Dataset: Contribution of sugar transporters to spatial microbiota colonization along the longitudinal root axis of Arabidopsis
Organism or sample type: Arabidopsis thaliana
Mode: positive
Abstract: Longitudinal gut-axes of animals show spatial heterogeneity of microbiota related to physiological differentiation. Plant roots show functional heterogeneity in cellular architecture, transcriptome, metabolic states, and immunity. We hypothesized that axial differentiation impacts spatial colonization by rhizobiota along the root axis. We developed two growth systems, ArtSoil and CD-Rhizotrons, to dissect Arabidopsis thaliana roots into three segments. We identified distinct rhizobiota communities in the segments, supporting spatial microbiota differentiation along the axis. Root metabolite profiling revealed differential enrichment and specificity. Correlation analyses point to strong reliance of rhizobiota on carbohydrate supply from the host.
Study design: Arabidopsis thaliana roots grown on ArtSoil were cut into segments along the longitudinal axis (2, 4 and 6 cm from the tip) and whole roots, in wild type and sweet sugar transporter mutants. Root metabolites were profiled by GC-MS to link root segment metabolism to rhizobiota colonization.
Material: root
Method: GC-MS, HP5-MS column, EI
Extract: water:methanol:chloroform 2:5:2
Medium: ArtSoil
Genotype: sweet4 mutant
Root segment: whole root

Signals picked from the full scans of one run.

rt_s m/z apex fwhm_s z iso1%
1317 109.0 3.8e3 3 - -
1317 227.1 3.7e3 3 - -
1317 162.0 3.6e3 1 - -
1317 187.0 3.5e3 2 - -
1317 391.1 3.2e3 2 - -
1317 199.0 3.1e3 2 1 25
1317 210.0 2.9e3 2 - -
1317 304.1 2.7e3 2 - -
1317 323.2 3.7e3 1 - -
1317 317.1 3.6e3 2 - -
1320 433.2 1.5e4 2 1 41
1320 291.1 4.8e3 2 - -
1320 344.1 3.1e3 2 - -
1320 230.1 1.7e4 2 - -
1320 305.1 1.6e4 2 - -
1320 318.1 1.3e4 2 - -
1320 319.1 1.2e4 2 - -
1320 265.1 9.4e3 2 1 27
1320 293.1 9.3e3 2 - -
1320 306.1 6.4e3 2 - -
1320 343.1 5.3e3 2 - -
1320 307.1 3.5e3 2 1 31
1320 523.2 3.5e3 2 1 53
1329 203.0 3.6e3 5 - -
1329 450.2 8.2e3 2 - -
1329 451.2 4.4e3 2 1 45
1329 245.1 3.3e3 4 - -
1329 265.0 1.3e4 2 - -
1329 205.1 1.3e4 3 - -
1329 339.0 1.1e4 2 1 33
1329 413.1 4.9e3 2 1 41
1329 235.0 3.9e3 2 - -
1329 251.0 3.6e3 3 - -
1329 323.0 3.1e3 2 - -
1329 324.0 2.8e3 1 - -
1329 267.0 2.4e4 2 1 29
1329 208.0 2.3e4 3 - -
1329 415.1 1.8e4 2 1 45
1329 401.0 1.7e4 2 1 37
1329 327.0 1.7e4 2 1 31
1329 505.1 1.6e4 2 1 36
1329 279.1 1.0e4 2 - -
1329 325.0 1.0e4 2 - -
1329 399.0 7.4e3 2 1 40
1329 145.1 6.9e3 3 - -
1329 403.0 6.2e3 2 1 28
1329 206.1 5.8e3 3 - -
1329 489.1 5.6e3 2 1 48
1329 417.0 5.6e3 2 1 32
1329 359.1 5.0e3 2 1 25
1329 353.1 3.9e3 2 - -
1329 535.0 3.3e3 2 1 54
1329 461.0 5.2e3 2 1 41
1329 280.1 4.8e3 2 - -
1329 577.2 4.5e3 2 - -
1329 266.0 4.2e3 2 - -
1329 326.0 3.8e3 2 - -
1329 578.2 2.9e3 2 - -
1330 475.0 5.0e3 2 - -
1330 459.0 3.6e3 2 1 48
1331 271.1 8.5e3 4 1 30
1331 189.0 6.4e3 4 - -
1331 157.0 4.3e3 4 - -
1331 229.1 3.7e3 4 - -
1331 169.0 1.7e4 2 1 19
1331 243.1 9.7e3 2 1 24
1331 319.1 5.4e3 4 - -
1331 259.1 2.9e3 2 - -
1331 315.1 1.1e4 2 1 29
1331 299.0 9.2e3 4 1 30
1331 230.1 7.0e3 2 - -
1331 231.1 5.5e3 2 - -
1331 236.1 2.9e3 4 - -
1331 258.1 3.9e3 2 - -
1339 203.0 3.9e3 2 - -
1339 467.5 4.5e3 2 - -
1345 378.2 5.1e3 2 - -
1346 450.2 4.1e3 3 - -
1346 361.2 3.7e3 3 - -
1358 202.1 2.8e3 2 - -
1359 361.2 4.8e3 2 - -
1360 179.0 3.4e3 8 - -
1360 119.0 6.2e3 3 - -
1360 236.0 2.8e3 5 - -
1365 271.1 7.5e3 3 - -
1365 265.0 4.9e3 3 - -
1365 361.2 2.6e4 2 1 34
1365 129.0 1.2e4 15 - -
1365 264.1 1.0e4 2 - -
1365 169.0 9.1e3 3 1 19
1365 243.1 8.3e3 3 1 28
1365 234.0 3.1e3 2 - -
1365 229.0 2.9e3 3 - -
1365 245.0 3.2e3 3 - -
1365 450.2 4.1e3 3 - -
1365 189.0 3.9e3 4 - -
1366 319.1 4.2e3 3 1 32
1366 155.0 5.1e3 3 - -
1366 130.0 9.0e3 3 - -
1366 157.0 3.2e3 4 - -
1371 315.0 3.2e3 12 - -
1372 399.0 4.8e3 2 1 39
1372 489.1 3.8e3 2 - -
1372 206.1 3.6e3 4 - -
1372 211.0 3.1e3 9 - -
1373 415.0 1.1e4 3 1 45
1373 205.0 7.6e3 3 - -
1373 325.0 7.2e3 2 1 36
1373 339.0 5.3e3 2 - -
1373 433.1 3.3e3 2 1 27
1373 413.1 2.7e3 2 - -
1373 267.0 1.5e4 3 1 30
1373 327.0 1.2e4 3 1 35
1373 265.0 7.3e3 3 - -
1373 279.0 6.6e3 2 - -
1373 403.0 4.5e3 3 1 25
1373 359.1 3.3e3 2 - -
1373 475.0 3.2e3 2 - -
1373 503.2 2.8e4 2 1 51
1373 369.1 2.1e4 2 1 39
1373 505.1 1.1e4 2 1 39
1373 401.0 1.0e4 2 - -
1373 145.0 5.0e3 3 - -
1373 460.9 3.1e3 2 1 39
1373 402.0 4.7e3 2 - -
1373 280.0 3.4e3 3 - -
1373 577.2 2.7e3 2 - -
1376 125.0 2.8e3 7 - -
1383 487.2 1.3e4 4 1 40
1383 323.1 3.2e3 2 - -
1388 482.4 3.4e3 2 1 47
1392 297.1 1.5e4 2 1 28
1393 232.0 9.0e3 2 - -
1393 231.0 2.9e3 3 - -
1399 95.1 1.5e4 2 - -
1399 81.1 1.2e4 2 - -
1399 67.0 5.8e3 3 - -
1399 132.0 4.3e3 3 - -
1399 151.1 3.7e3 3 - -
1399 162.1 3.0e3 2 - -
1399 121.1 1.5e4 2 - -
1399 119.1 1.3e4 2 - -
1399 255.2 1.3e4 2 1 23
1399 107.1 1.2e4 2 - -
1399 105.1 1.1e4 2 - -
1399 161.1 1.1e4 2 - -
1399 109.1 1.0e4 2 - -
1399 130.1 1.0e4 2 - -
1399 71.1 1.0e4 3 - -
1399 261.2 9.6e3 2 1 25
1399 97.1 8.8e3 2 - -
1399 93.1 8.1e3 2 - -
1399 91.0 8.0e3 3 - -
1399 83.1 7.3e3 3 - -
1399 120.0 7.1e3 2 - -
1399 123.1 6.9e3 2 - -
1399 85.1 6.8e3 3 - -
1399 177.1 6.4e3 3 - -
1399 457.4 6.3e3 2 1 44
1399 111.1 5.8e3 3 - -
1399 175.1 5.3e3 3 - -
1399 155.1 5.2e3 2 - -
1399 199.1 3.9e3 2 - -
1399 289.2 3.9e3 2 1 32
1399 171.0 3.6e3 2 - -
1399 144.0 3.6e3 2 - -
1399 158.0 3.5e3 3 - -
1399 273.2 3.3e3 3 - -
1399 108.1 3.2e3 3 - -
1399 185.1 3.0e3 2 - -
1399 340.3 2.8e3 3 - -
1400 367.3 1.9e4 2 1 28
1400 472.4 1.9e4 2 1 39
1400 145.1 1.5e4 2 - -
1400 159.1 1.3e4 2 - -
1400 342.3 1.2e4 2 - -
1400 143.1 9.4e3 2 - -
1400 163.1 8.6e3 2 - -
1400 213.1 8.2e3 2 - -
1400 173.1 6.7e3 2 - -
1400 146.1 6.1e3 2 - -
1400 189.1 5.8e3 3 - -
1400 157.0 5.3e3 3 - -
1400 137.1 5.2e3 2 1 19
1400 215.1 5.0e3 2 - -
1400 134.0 4.6e3 3 - -
1400 315.2 3.9e3 3 1 30
1400 201.1 3.7e3 3 - -
1400 247.2 3.5e3 2 - -
1400 125.1 3.4e3 3 - -
1400 122.1 3.4e3 2 - -
1400 106.0 3.1e3 3 - -
1400 187.1 3.0e3 3 - -
1400 136.0 2.9e3 3 - -
1400 160.1 7.8e3 2 - -
1400 203.1 6.9e3 2 - -
1400 259.1 5.6e3 2 - -
1400 233.1 5.3e3 3 - -
1400 229.1 3.4e3 3 - -
1400 245.1 3.2e3 3 - -
1400 232.1 1.1e4 3 - -
1400 231.1 3.2e3 5 - -
1400 271.1 2.7e3 3 - -
1400 257.1 1.4e4 2 - -
1400 258.1 8.6e3 2 - -
1400 361.2 6.4e3 3 - -
1400 243.1 4.9e3 3 - -
1401 362.1 3.2e3 3 - -
1411 80.0 2.8e3 4 - -
1411 227.2 6.0e3 2 - -
1411 228.2 5.7e3 2 - -
1411 108.1 3.8e3 3 - -
1411 216.2 3.3e3 2 - -
1411 309.2 3.2e3 3 - -
1411 81.1 2.7e4 2 - -
1411 119.1 1.9e4 2 - -
1411 121.1 1.3e4 2 - -
1411 135.1 1.3e4 3 - -
1411 282.1 1.1e4 3 - -
1411 130.1 1.1e4 2 - -
1411 343.2 1.1e4 2 - -
1411 117.0 1.0e4 3 - -
1411 123.1 8.5e3 2 - -
1411 199.1 8.2e3 2 - -
1411 254.1 8.1e3 3 - -
1411 267.1 7.7e3 3 - -
1411 239.1 6.9e3 3 - -
1411 185.1 6.9e3 2 - -
1411 169.1 6.4e3 2 - -
1411 175.1 6.1e3 2 - -
1411 134.1 5.7e3 3 - -
1411 187.1 5.6e3 2 - -
1411 137.1 5.3e3 3 - -
1411 111.1 5.0e3 3 - -
1411 144.1 4.6e3 2 - -
1411 353.3 3.9e3 2 - -
1411 240.1 3.9e3 2 - -
1411 94.1 3.7e3 3 - -
1411 164.1 2.9e3 2 - -
1411 92.1 2.8e3 3 - -
1411 136.1 2.8e3 2 - -
1411 174.1 2.8e3 2 - -
1411 98.1 2.8e3 3 - -
1411 159.1 2.6e4 2 - -
1411 145.1 2.3e4 2 - -
1411 253.1 2.1e4 3 - -
1411 131.0 2.0e4 3 - -
1411 355.3 1.9e4 2 1 29
1411 107.1 1.8e4 2 - -
1411 351.3 1.8e4 2 - -
1411 95.1 1.8e4 2 - -
1411 97.1 1.7e4 3 - -
1411 105.1 1.6e4 2 - -
1411 379.3 1.6e4 2 1 31
1411 139.1 1.6e4 2 1 15
1411 213.1 1.5e4 2 - -
1411 93.1 1.4e4 2 - -
1411 109.1 1.4e4 2 - -
1411 143.1 1.3e4 2 - -
1411 91.0 1.3e4 2 - -
1411 161.1 1.2e4 2 - -
1411 215.2 1.2e4 2 - -
1411 354.3 1.1e4 2 - -
1411 173.1 1.1e4 2 - -
1411 67.0 1.0e4 2 - -
1411 157.1 9.7e3 2 - -
1411 271.2 9.6e3 2 1 26
1411 120.1 8.3e3 2 - -
1411 352.3 7.9e3 2 - -
1411 155.1 7.4e3 2 - -
1411 158.1 7.4e3 2 - -
1411 171.1 7.2e3 2 - -
1411 372.3 7.1e3 2 - -
1411 189.1 7.1e3 2 - -
1411 469.4 6.8e3 2 1 42
1411 211.1 6.7e3 2 - -
1411 160.1 6.5e3 2 - -
1411 197.1 5.8e3 3 - -
1411 201.1 5.8e3 2 - -
1411 241.2 5.6e3 2 - -
1411 163.0 5.6e3 3 - -
1411 132.0 5.2e3 3 - -
1411 214.1 5.1e3 2 - -
1411 229.1 4.9e3 2 - -
1411 106.0 4.5e3 2 - -
1411 342.1 4.2e3 3 - -
1411 156.0 3.9e3 4 - -
1411 295.2 3.9e3 2 - -
1411 225.1 3.7e3 2 - -
1411 273.2 3.6e3 2 - -
1411 183.1 3.5e3 2 - -
1411 345.2 3.5e3 2 - -
1411 110.1 3.5e3 2 - -
1411 122.1 3.4e3 2 - -
1411 212.1 3.0e3 2 - -
1411 196.1 3.0e3 3 - -
1411 373.2 3.0e3 2 - -
1411 162.1 3.0e3 2 - -
1411 118.0 2.9e3 3 - -
1411 172.1 2.9e3 2 - -
1411 330.2 2.7e3 2 - -
1411 71.1 9.2e3 3 - -
1411 283.2 8.7e3 3 1 29
1411 146.1 6.4e3 2 - -
1411 243.2 6.4e3 2 - -
1411 344.2 5.6e3 2 - -
1411 203.1 4.3e3 3 - -
1411 82.1 4.2e3 3 - -
1411 151.1 3.4e3 3 - -
1411 296.2 3.0e3 2 - -
1411 128.0 2.7e3 3 - -
1412 318.1 2.8e3 4 - -
1417 315.0 3.4e3 10 - -
1420 218.1 1.7e4 3 - -
1420 232.1 1.7e4 2 - -
1420 129.0 1.5e4 3 - -
1420 103.0 1.2e4 3 - -
1420 169.0 1.2e4 2 - -
1420 320.1 5.8e3 2 - -
1420 233.1 5.0e3 2 - -
1420 262.1 4.5e3 2 - -
1420 245.1 4.5e3 2 - -
1420 203.1 3.5e3 4 - -
1420 229.0 2.9e3 3 - -
1421 321.1 2.6e4 2 1 28
1421 394.2 2.3e4 2 - -
1421 395.2 1.1e4 2 1 26
1421 271.1 1.0e4 2 1 27
1421 243.1 9.5e3 2 - -
1421 205.1 7.2e3 4 - -
1421 305.1 6.6e3 3 - -
1421 319.1 5.0e3 2 - -
1421 189.0 4.8e3 3 - -
1421 306.1 4.6e3 2 - -
1421 231.1 4.2e3 2 - -
1421 334.1 3.5e3 2 - -
1421 230.1 3.0e3 3 - -
1421 219.1 7.9e3 4 - -
1421 244.1 3.4e3 3 - -
1421 332.1 3.0e3 3 - -
1421 346.1 2.9e3 9 - -
1421 206.1 3.4e3 5 - -
1422 279.0 4.4e3 3 - -
1422 295.1 2.7e4 3 1 31
1422 401.0 7.1e3 3 1 34
1422 265.0 5.2e3 3 - -
1422 325.0 4.7e3 3 - -
1422 145.0 4.0e3 3 - -
1422 403.0 3.1e3 4 1 37
1422 341.0 2.1e4 3 1 34
1422 503.1 1.9e4 3 1 52
1422 431.1 1.6e4 3 1 30
1422 369.1 1.4e4 2 1 40
1422 267.0 1.2e4 3 1 28
1422 415.0 7.7e3 3 1 45
1422 505.1 7.4e3 3 1 35
1422 399.0 2.8e3 3 - -
1423 339.0 3.7e3 3 - -
1435 482.4 2.8e3 2 - -
1435 139.1 9.9e3 2 - -
1435 202.1 5.6e3 2 - -
1435 167.1 4.0e3 3 - -
1435 386.3 2.7e3 2 - -
1435 189.1 2.6e4 2 1 19
1435 67.1 2.5e4 2 - -
1435 134.1 2.0e4 2 - -
1435 171.1 1.9e4 2 - -
1435 132.1 1.8e4 2 - -
1435 125.1 1.7e4 2 - -
1435 214.1 1.6e4 2 - -
1435 197.1 1.3e4 2 - -
1435 115.0 1.1e4 3 - -
1435 283.2 1.1e4 3 - -
1435 118.1 1.1e4 2 - -
1435 235.2 1.0e4 2 - -
1435 193.1 9.9e3 3 - -
1435 103.0 9.4e3 3 - -
1435 181.1 9.1e3 2 - -
1435 116.1 7.9e3 2 - -
1435 182.1 7.7e3 2 - -
1435 183.1 7.6e3 2 - -
1435 141.1 7.4e3 2 - -
1435 101.0 7.3e3 3 - -
1435 178.1 7.0e3 2 - -
1435 142.1 6.9e3 2 - -
1435 188.1 5.9e3 2 - -
1435 484.4 5.9e3 3 - -
1435 342.2 5.6e3 3 - -
1435 269.1 5.1e3 4 1 29
1435 339.3 5.0e3 2 - -
1435 243.1 4.7e3 3 - -
1435 84.1 4.5e3 3 - -
1435 328.2 4.5e3 2 - -
1435 242.2 4.4e3 2 - -
1435 170.1 4.3e3 2 - -
1435 68.1 4.3e3 3 - -
1435 194.1 4.0e3 2 - -
1435 138.1 4.0e3 2 - -
1435 198.1 3.8e3 3 - -
1435 285.2 3.2e3 2 - -
